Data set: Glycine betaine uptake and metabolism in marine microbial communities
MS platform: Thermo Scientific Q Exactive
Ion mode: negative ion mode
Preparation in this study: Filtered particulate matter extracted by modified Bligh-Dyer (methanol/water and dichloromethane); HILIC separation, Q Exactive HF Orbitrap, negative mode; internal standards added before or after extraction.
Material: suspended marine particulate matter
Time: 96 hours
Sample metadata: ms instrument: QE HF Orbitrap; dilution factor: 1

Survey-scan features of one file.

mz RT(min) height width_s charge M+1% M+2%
177.0775 2.48 3.2e5 6 - - -
198.0781 2.48 2.8e5 12 - - -
111.0552 2.48 2.7e5 6 - - -
173.0823 2.48 2.6e5 18 - - -
60.9737 2.48 2.0e5 12 - - -
148.0697 2.48 1.6e5 5 - - -
170.0814 2.50 1.8e5 7 - - -
199.0970 2.50 1.3e5 8 - - -
80.9156 2.51 1.5e5 25 - - -
187.1334 2.53 4.9e5 6 - - -
78.9176 2.53 2.3e5 15 - - -
281.1607 2.53 2.0e5 10 - - -
213.0730 2.53 1.5e5 11 - - -
169.0079 2.54 3.3e5 6 - - -
183.1020 2.54 2.0e5 6 - - -
61.0360 2.56 3.3e5 31 - - -
237.1345 2.56 1.5e5 6 - - -
60.8697 2.57 6.4e5 12 - - -
154.9977 2.57 1.9e5 14 - - -
61.0367 2.57 1.6e5 18 - - -
135.0441 2.61 3.7e5 6 - - -
165.0400 2.61 3.5e5 6 - - -
60.8696 2.64 8.4e5 17 - - -
61.1144 2.64 8.2e5 22 - - -
149.0000 2.64 2.3e5 5 - - -
102.0548 2.64 1.1e5 13 - - -
91.0290 2.65 6.7e5 6 - - -
145.0510 2.65 5.0e5 7 - - -
105.0447 2.65 4.8e5 5 - - -
171.0667 2.65 4.5e5 7 - - -
118.0399 2.65 3.4e5 6 - - -
148.0508 2.65 3.3e5 6 - - -
173.0819 2.65 2.4e5 7 - - -
185.0818 2.65 2.2e5 8 - - -
177.0774 2.65 1.8e5 6 - - -
144.0557 2.65 1.7e5 4 - - -
172.0621 2.65 1.3e5 7 - - -
132.0557 2.67 7.6e5 6 - - -
120.0556 2.67 5.8e5 5 - - -
121.0508 2.67 4.5e5 6 - - -
159.0667 2.67 3.3e5 4 - - -
162.0664 2.67 2.5e5 6 - - -
227.9993 2.67 2.4e5 33 - - -
175.0618 2.67 1.8e5 5 - - -
122.0348 2.67 1.4e5 4 - - -
167.0866 2.68 4.9e5 6 - - -
157.0861 2.68 4.2e5 7 - - -
60.9766 2.68 1.7e5 8 - - -
159.1018 2.70 8.4e5 6 - - -
96.9589 2.70 8.0e5 6 - - -
143.0704 2.70 4.1e5 6 - - -
111.0553 2.70 2.5e5 6 - - -
214.0804 2.70 2.2e5 64 - - -
189.1126 2.70 2.0e5 5 - - -
169.0862 2.70 2.0e5 4 - - -
187.0970 2.70 1.9e5 7 - - -
242.9572 2.70 1.9e5 5 - - -
484.9243 2.71 8.8e5 5 - - -
243.1600 2.71 5.7e5 5 - - -
121.0753 2.71 5.2e5 4 - - -
225.1606 2.71 1.9e5 7 - - -
215.1288 2.71 1.7e5 4 - - -
129.0547 2.73 2.6e5 21 - - -
89.0232 2.73 1.4e5 6 - - -
60.9792 2.76 2.7e5 44 - - -
90.9702 2.76 2.2e5 13 - - -
72.0079 2.79 2.0e5 14 - - -
186.0779 2.79 1.8e5 6 - - -
115.0389 2.79 1.5e5 6 - - -
60.9567 2.80 3.6e5 28 - - -
114.0185 2.80 1.5e5 6 - - -
180.9573 2.80 1.2e5 17 - - -
122.9665 2.82 1.7e5 10 - - -
61.0094 2.82 1.7e5 7 - - -
186.1129 2.84 2.0e5 11 - - -
138.0662 2.84 1.6e5 5 - - -
165.0185 2.85 3.3e5 24 - - -
74.9926 2.85 2.4e5 30 - - -
484.9244 2.87 1.7e5 6 - - -
96.0079 2.88 1.5e5 11 - - -
117.0182 2.88 1.2e5 6 - - -
154.0864 2.90 9.0e4 10 - - -
61.0016 2.91 7.1e5 6 - - -
227.9943 2.93 2.5e5 64 - - -
61.9984 2.93 2.2e5 12 - - -
185.0085 2.94 3.6e5 6 - - -
123.9010 2.94 2.2e5 22 - - -
188.0928 2.94 1.5e5 7 - - -
87.0076 2.94 1.3e5 5 - - -
239.1400 2.97 1.2e5 21 - - -
80.9155 2.97 1.0e5 9 - - -
65.0133 2.99 7.0e5 7 - - -
120.0556 2.99 6.5e5 4 - - -
171.0668 2.99 5.3e5 6 - - -
130.0400 2.99 4.6e5 10 - - -
131.0353 2.99 4.1e5 8 - - -
136.0505 2.99 4.0e5 6 - - -
159.0667 2.99 3.9e5 7 - - -
157.0510 2.99 3.7e5 9 - - -
163.0616 2.99 3.6e5 9 - - -
186.0778 2.99 3.2e5 7 - - -
81.0446 2.99 2.8e5 11 - - -
95.0239 2.99 2.8e5 15 - - -
124.0506 2.99 2.8e5 11 - - -
147.0667 2.99 2.6e5 11 - - -
146.0714 2.99 2.2e5 8 - - -
107.0239 2.99 2.2e5 15 - - -
110.0348 2.99 2.2e5 18 - - -
162.0664 2.99 2.0e5 25 - - -
100.0393 3.02 1.5e5 30 - - -
133.9907 3.04 2.6e5 24 - - -
114.0185 3.04 1.7e5 15 - - -
61.0271 3.05 3.6e5 20 - - -
92.0494 3.05 1.4e5 4 - - -
246.9297 3.07 1.1e5 6 - - -
60.9573 3.08 2.5e5 5 - - -
138.0663 3.08 2.2e5 13 - - -
122.9665 3.08 1.2e5 7 - - -
162.9592 3.10 2.5e5 88 - - -
94.0286 3.10 1.5e5 17 - - -
188.9388 3.11 1.9e5 71 - - -
60.9740 3.11 1.4e5 17 - - -
339.9042 3.13 7.6e5 143 - - -
378.9648 3.13 2.0e5 20 - - -
88.0028 3.13 9.2e4 6 - - -
376.9669 3.15 1.9e5 20 - - -
146.9651 3.15 1.3e5 19 - - -
63.9994 3.16 1.9e5 8 - - -
138.0186 3.18 3.2e5 104 - - -
61.0367 3.18 1.4e5 17 - - -
60.9667 3.19 9.1e5 13 - - -
226.0541 3.19 2.9e5 118 - - -
61.0166 3.21 7.9e5 6 - - -
115.0389 3.21 1.3e5 30 - - -
61.0173 3.22 4.4e5 11 - - -
61.0358 3.22 3.2e5 36 - - -
180.9573 3.22 1.4e5 9 - - -
137.9396 3.22 1.3e5 18 - - -
440.8804 3.24 2.7e5 18 - - -
438.8824 3.26 1.6e5 21 - - -
95.9790 3.26 1.4e5 6 - - -
105.9348 3.26 1.0e5 7 - - -
61.0020 3.29 8.6e5 5 - - -
141.0005 3.29 1.1e5 8 - - -
74.9925 3.30 1.3e5 9 - - -
92.0242 3.32 4.3e5 6 - - -
145.0511 3.32 3.5e5 8 - - -
61.0270 3.32 3.5e5 15 - - -
130.0400 3.32 2.7e5 7 - - -
136.0505 3.32 2.3e5 12 - - -
61.0089 3.32 1.8e5 14 - - -
96.0079 3.32 1.5e5 19 - - -
81.0445 3.33 2.1e5 8 - - -
524.8379 3.33 1.9e5 19 - - -
61.0101 3.33 1.5e5 6 - - -
114.0185 3.35 1.2e5 5 - - -
61.0009 3.36 8.9e5 10 - - -
228.9316 3.36 2.6e5 53 - - -
208.0613 3.36 9.0e4 6 - - -
146.9651 3.40 1.2e5 15 - - -
91.0209 3.41 8.3e5 44 - - -
100.0393 3.41 1.7e5 12 - - -
125.0346 3.43 3.7e5 12 - - -
284.2679 3.43 2.9e5 33 - - -
526.8360 3.43 2.1e5 19 - - -
60.9783 3.43 1.8e5 9 - - -
112.9845 3.43 1.5e5 18 - - -
60.8697 3.44 8.1e5 7 - - -
122.9664 3.44 1.2e5 32 - - -
239.1398 3.44 1.1e5 7 - - -
60.9570 3.47 3.5e5 22 - - -
61.9986 3.50 2.0e5 7 - - -
93.0446 3.50 1.5e5 13 - - -
110.9746 3.54 8.2e5 17 - - -
72.0079 3.54 1.4e5 6 - - -
132.0556 3.55 6.9e5 6 - - -
82.0398 3.55 6.3e5 4 - - -
92.0242 3.55 4.4e5 4 - - -
68.0130 3.55 3.7e5 18 - - -
124.0505 3.55 3.2e5 5 - - -
131.0353 3.55 3.1e5 6 - - -
110.0348 3.55 2.5e5 7 - - -
95.0239 3.55 2.2e5 10 - - -
157.0511 3.55 1.9e5 7 - - -
114.0185 3.55 1.5e5 7 - - -
186.0780 3.55 1.5e5 6 - - -
96.0555 3.55 1.4e5 8 - - -
60.8696 3.57 7.2e5 4 - - -
61.0358 3.57 2.5e5 6 - - -
121.0509 3.57 2.2e5 7 - - -
61.0166 3.60 7.2e5 8 - - -
82.9529 3.60 6.4e5 20 - - -
60.9565 3.61 3.3e5 22 - - -
95.9789 3.61 1.8e5 45 - - -
105.9347 3.61 8.6e4 11 - - -
227.2015 3.63 1.5e5 21 - - -
114.9351 3.64 8.4e5 25 - - -
60.9666 3.64 7.8e5 16 - - -
129.0549 3.64 1.4e5 14 - - -
84.9500 3.66 2.9e5 17 - - -
112.9981 3.68 1.9e5 50 - - -
145.0510 3.69 7.5e5 6 - - -
60.8696 3.69 6.6e5 4 - - -
105.0446 3.69 6.6e5 4 - - -
157.0511 3.69 6.1e5 4 - - -
123.0553 3.69 5.8e5 7 - - -
159.0668 3.69 5.7e5 7 - - -
130.0400 3.69 5.4e5 5 - - -
148.0507 3.69 5.4e5 4 - - -
133.0509 3.69 5.3e5 6 - - -
136.0505 3.69 4.9e5 5 - - -
134.0350 3.69 4.9e5 4 - - -
171.0665 3.69 4.8e5 4 - - -
118.0400 3.69 4.8e5 4 - - -
186.0779 3.69 4.2e5 5 - - -
163.0615 3.69 3.9e5 6 - - -
92.0494 3.69 1.7e5 43 - - -
82.0286 3.71 3.7e5 6 - - -
112.9844 3.71 1.5e5 39 - - -
61.0269 3.72 3.6e5 35 - - -
137.0346 3.74 3.6e5 31 - - -
157.0115 3.74 1.4e5 18 - - -
61.0038 3.75 3.5e5 25 - - -
186.0063 3.78 5.9e5 26 - - -
85.0283 3.78 3.2e5 33 - - -
102.0550 3.80 1.6e5 19 - - -
210.0590 3.82 2.3e5 12 - - -
168.9986 3.82 2.1e5 22 - - -
87.0076 3.82 1.6e5 45 - - -
137.9395 3.82 1.3e5 8 - - -
154.0864 3.82 1.1e5 10 - - -
114.9351 3.83 8.0e5 9 - - -
60.8696 3.85 6.6e5 9 - - -
117.0185 3.85 1.2e5 11 - - -
65.0133 3.86 8.7e5 9 - - -
95.0239 3.86 3.5e5 8 - - -
138.0663 3.86 3.0e5 9 - - -
99.0188 3.86 2.7e5 16 - - -
180.9574 3.86 8.4e4 6 - - -
114.9351 3.88 8.5e5 17 - - -
214.0802 3.88 2.0e5 18 - - -
90.9702 3.88 1.2e5 6 - - -
145.0510 3.89 8.0e5 7 - - -
120.0556 3.89 8.0e5 6 - - -
121.0508 3.89 7.6e5 6 - - -
130.0400 3.89 7.0e5 5 - - -
131.0353 3.89 6.2e5 7 - - -
157.0511 3.89 5.8e5 7 - - -
171.0668 3.89 5.6e5 10 - - -
105.0446 3.89 5.5e5 5 - - -
118.0399 3.89 4.6e5 7 - - -
186.0779 3.89 4.4e5 6 - - -
198.0780 3.89 3.5e5 5 - - -
144.0557 3.89 3.2e5 6 - - -
189.0775 3.89 2.9e5 6 - - -
162.0664 3.89 2.6e5 7 - - -
225.0890 3.89 2.6e5 6 - - -
173.0823 3.89 2.3e5 6 - - -
146.0714 3.89 2.2e5 8 - - -
111.0188 3.89 8.8e4 6 - - -
92.0242 3.91 7.9e5 7 - - -
133.0509 3.91 6.4e5 7 - - -
148.0506 3.91 6.4e5 6 - - -
163.0616 3.91 5.9e5 7 - - -
68.0130 3.91 5.5e5 9 - - -
136.0506 3.91 5.0e5 7 - - -
123.0553 3.91 4.9e5 7 - - -
147.0666 3.91 4.4e5 9 - - -
150.0663 3.91 4.4e5 10 - - -
177.0774 3.91 3.9e5 5 - - -
81.0445 3.91 3.8e5 9 - - -
110.0348 3.91 3.6e5 10 - - -
111.0552 3.91 3.6e5 7 - - -
122.0348 3.91 2.5e5 7 - - -
175.0618 3.91 2.5e5 6 - - -
172.0621 3.91 2.3e5 6 - - -
93.0446 3.91 2.2e5 21 - - -
311.1689 3.91 2.0e5 86 - - -
94.0286 3.91 1.2e5 11 - - -
60.8695 3.92 4.6e5 5 - - -
61.0032 3.92 3.8e5 24 - - -
123.9010 3.96 1.4e5 30 - - -
122.9663 3.96 1.4e5 13 - - -
72.0079 4.00 1.9e5 9 - - -
141.0004 4.00 9.0e4 7 - - -
357.0618 4.02 1.6e5 23 - - -
96.9762 4.02 1.1e5 9 - - -
60.9666 4.03 7.5e5 10 - - -
60.9566 4.03 3.9e5 68 - - -
80.0105 4.03 2.5e5 11 - - -
186.1130 4.03 2.2e5 24 - - -
90.9702 4.06 1.1e5 9 - - -
65.9972 4.08 2.2e5 10 - - -
325.1844 4.08 1.6e5 11 - - -
87.0076 4.08 1.4e5 18 - - -
100.0392 4.10 1.2e5 35 - - -
154.0864 4.10 1.2e5 11 - - -
134.0349 4.11 1.7e5 7 - - -
122.9664 4.11 1.5e5 7 - - -
126.9039 4.13 8.0e5 9 - - -
227.9869 4.13 2.3e5 51 - - -
205.1593 4.14 2.7e5 46 - - -
111.0188 4.14 1.5e5 7 - - -
129.0547 4.14 1.1e5 9 - - -
148.0506 4.16 1.7e5 13 - - -
193.0501 4.17 2.3e5 14 - - -
115.0389 4.19 4.0e5 37 - - -
88.0027 4.20 1.3e5 7 - - -
114.9351 4.22 8.8e5 46 - - -
213.0727 4.24 1.8e5 10 - - -
61.0097 4.24 1.7e5 16 - - -
63.9912 4.27 2.4e5 18 - - -
178.0264 4.27 2.1e5 29 - - -
211.9462 4.28 3.8e5 9 - - -
248.8936 4.28 1.8e5 6 - - -
61.0269 4.33 3.6e5 42 - - -
210.9495 4.33 3.2e5 10 - - -
61.9912 4.33 2.8e5 27 - - -
61.0055 4.33 1.8e5 12 - - -
194.0754 4.35 1.5e5 10 - - -
154.0865 4.39 1.6e5 7 - - -
82.0398 4.41 7.3e5 8 - - -
95.9790 4.41 1.1e5 4 - - -
60.9665 4.42 8.0e5 7 - - -
91.0209 4.42 5.5e5 84 - - -
65.0133 4.44 6.4e5 5 - - -
92.0242 4.44 6.2e5 9 - - -
68.0130 4.44 4.8e5 5 - - -
111.0552 4.44 3.4e5 9 - - -
99.0188 4.44 2.9e5 5 - - -
81.0446 4.44 2.9e5 9 - - -
110.0347 4.44 2.0e5 15 - - -
60.8695 4.46 7.7e5 7 - - -
61.1144 4.47 8.4e5 34 - - -
130.0400 4.47 8.4e5 4 - - -
171.0668 4.47 7.7e5 8 - - -
105.0446 4.47 7.7e5 7 - - -
118.0399 4.47 7.3e5 5 - - -
133.0509 4.47 6.6e5 9 - - -
157.0510 4.47 6.1e5 9 - - -
134.0350 4.47 5.3e5 6 - - -
123.0553 4.47 5.2e5 6 - - -
136.0506 4.47 4.6e5 11 - - -
150.0663 4.47 2.8e5 6 - - -
112.9980 4.47 1.3e5 33 - - -
111.0187 4.47 1.3e5 6 - - -
215.0738 4.49 1.8e5 43 - - -
214.0802 4.49 1.7e5 38 - - -
80.0105 4.53 1.6e5 22 - - -
87.0076 4.53 1.5e5 15 - - -
132.0556 4.57 6.5e5 6 - - -
112.9844 4.57 1.4e5 23 - - -
210.0589 4.58 1.7e5 27 - - -
562.8741 4.58 1.4e5 11 - - -
61.0358 4.61 2.9e5 36 - - -
61.0273 4.61 2.8e5 10 - - -
60.9783 4.61 2.3e5 11 - - -
61.9983 4.61 2.1e5 13 - - -
227.2014 4.61 1.7e5 7 - - -
102.0548 4.61 1.3e5 14 - - -
249.9701 4.63 3.2e5 129 - - -
227.9871 4.63 1.9e5 9 - - -
122.9664 4.63 1.4e5 12 - - -
61.0091 4.64 1.6e5 7 - - -
90.9702 4.66 1.2e5 12 - - -
61.0036 4.69 4.7e5 7 - - -
63.9994 4.69 1.7e5 10 - - -
60.8696 4.71 6.9e5 7 - - -
60.9731 4.71 1.5e5 10 - - -
74.9926 4.72 1.6e5 28 - - -
133.0509 4.72 1.4e5 6 - - -
81.0445 4.75 2.5e5 14 - - -
162.9592 4.77 1.9e5 22 - - -
188.9387 4.77 1.2e5 18 - - -
311.1687 4.78 1.4e5 29 - - -
99.0188 4.78 1.4e5 11 - - -
93.0334 4.82 6.7e5 152 - - -
89.0231 4.82 9.8e4 11 - - -
60.8696 4.83 7.8e5 9 - - -
145.0509 4.85 7.6e5 5 - - -
132.0556 4.85 7.4e5 5 - - -
118.0399 4.85 5.1e5 7 - - -
131.0352 4.85 4.6e5 6 - - -
134.0349 4.85 3.9e5 5 - - -
148.0506 4.85 3.1e5 5 - - -
137.9395 4.86 1.5e5 7 - - -
228.9316 4.88 1.9e5 16 - - -
71.0126 4.89 6.2e5 37 - - -
80.0105 4.89 1.9e5 46 - - -
214.0804 4.89 1.4e5 16 - - -
61.9986 4.91 2.1e5 13 - - -
114.9351 4.92 8.1e5 33 - - -
74.9895 4.92 3.6e5 17 - - -
61.0174 4.94 1.8e5 7 - - -
178.0804 4.96 2.1e5 36 - - -
94.9970 4.96 1.3e5 11 - - -
60.8696 4.97 7.5e5 5 - - -
227.9825 4.97 2.3e5 12 - - -
61.0167 4.99 7.1e5 9 - - -
180.0932 4.99 3.9e5 36 - - -
